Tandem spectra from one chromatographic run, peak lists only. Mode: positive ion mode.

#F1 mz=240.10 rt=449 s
| m/z | rel. int. |
|---|---|
| 126.9779 | 4 |
| 138.1474 | 4 |
| 154.1934 | 4 |
| 181.1499 | 9 |
| 195.1221 | 5 |
| 204.2083 | 4 |
| 209.0803 | 34 |
| 221.2118 | 16 |
| 222.0710 | 100 |
| 223.0194 | 30 |

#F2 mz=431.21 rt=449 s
| m/z | rel. int. |
|---|---|
| 98.9840 | 56 |
| 123.1170 | 12 |
| 133.0647 | 37 |
| 134.0680 | 23 |
| 135.0803 | 8 |
| 208.9536 | 21 |
| 210.9515 | 9 |
| 216.1229 | 100 |
| 217.1265 | 81 |
| 375.1729 | 22 |

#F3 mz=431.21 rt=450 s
| m/z | rel. int. |
|---|---|
| 216.0891 | 40 |
| 217.0954 | 27 |
| 280.1578 | 9 |
| 281.1842 | 13 |
| 297.1644 | 13 |
| 319.0598 | 19 |
| 320.9940 | 19 |
| 375.2860 | 100 |
| 395.1295 | 6 |
| 413.2903 | 26 |

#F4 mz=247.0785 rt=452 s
| m/z | rel. int. |
|---|---|
| 125.0902 | 11 |
| 127.0593 | 10 |
| 133.1563 | 12 |
| 147.1458 | 17 |
| 155.0487 | 100 |
| 165.1192 | 12 |
| 177.0139 | 15 |
| 189.1931 | 15 |
| 218.0793 | 19 |
| 229.1927 | 38 |

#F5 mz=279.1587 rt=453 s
| m/z | rel. int. |
|---|---|
| 129.0473 | 30 |
| 133.0069 | 36 |
| 149.0540 | 24 |
| 151.1524 | 13 |
| 205.1325 | 100 |
| 221.2206 | 7 |
| 223.1528 | 7 |
| 251.3152 | 6 |
| 257.2681 | 7 |
| 261.2998 | 46 |

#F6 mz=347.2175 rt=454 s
| m/z | rel. int. |
|---|---|
| 135.9485 | 56 |
| 219.0834 | 19 |
| 225.1234 | 16 |
| 245.0382 | 20 |
| 250.2525 | 22 |
| 287.1263 | 55 |
| 303.2128 | 28 |
| 311.2299 | 23 |
| 317.8193 | 14 |
| 329.1898 | 100 |

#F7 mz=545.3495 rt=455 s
| m/z | rel. int. |
|---|---|
| 309.2928 | 28 |
| 411.2511 | 32 |
| 467.6721 | 49 |
| 474.2721 | 56 |
| 485.3846 | 100 |
| 487.3736 | 27 |
| 513.4619 | 22 |
| 527.3757 | 79 |
| 528.2093 | 45 |
| 536.3207 | 22 |

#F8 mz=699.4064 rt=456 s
| m/z | rel. int. |
|---|---|
| 123.1168 | 12 |
| 202.1075 | 100 |
| 216.1231 | 93 |
| 228.1234 | 5 |
| 284.1857 | 11 |
| 298.2012 | 10 |
| 402.2132 | 7 |
| 416.2277 | 10 |
| 485.2860 | 20 |
| 699.4064 | 99 |

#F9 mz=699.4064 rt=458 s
| m/z | rel. int. |
|---|---|
| 202.0355 | 31 |
| 216.0588 | 28 |
| 284.2076 | 14 |
| 298.1914 | 16 |
| 402.3550 | 14 |
| 416.2841 | 15 |
| 485.3983 | 30 |
| 567.5215 | 17 |
| 581.5219 | 35 |
| 599.4934 | 100 |

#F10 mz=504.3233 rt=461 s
| m/z | rel. int. |
|---|---|
| 156.0329 | 5 |
| 182.0425 | 5 |
| 264.7186 | 6 |
| 319.1082 | 10 |
| 361.8913 | 6 |
| 369.2484 | 5 |
| 375.1721 | 100 |
| 431.2336 | 66 |
| 476.8555 | 6 |
| 487.2986 | 13 |

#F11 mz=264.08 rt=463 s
| m/z | rel. int. |
|---|---|
| 138.9941 | 1 |
| 162.1488 | 1 |
| 189.0466 | 17 |
| 207.0571 | 6 |
| 220.0878 | 1 |
| 222.9766 | 3 |
| 264.0786 | 100 |

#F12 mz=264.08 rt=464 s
| m/z | rel. int. |
|---|---|
| 129.0122 | 5 |
| 189.0974 | 15 |
| 207.0793 | 21 |
| 223.1107 | 5 |
| 228.1163 | 14 |
| 232.1816 | 5 |
| 235.1412 | 8 |
| 245.2189 | 13 |
| 246.1775 | 29 |
| 247.1783 | 100 |

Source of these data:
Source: Papio anubis
Instrument: LTQ Orbitrap Velos (Thermo Scientific)
Material: fetal cardiac tissue
Title: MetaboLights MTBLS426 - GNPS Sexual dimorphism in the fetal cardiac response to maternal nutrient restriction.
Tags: Papio anubis
MassIVE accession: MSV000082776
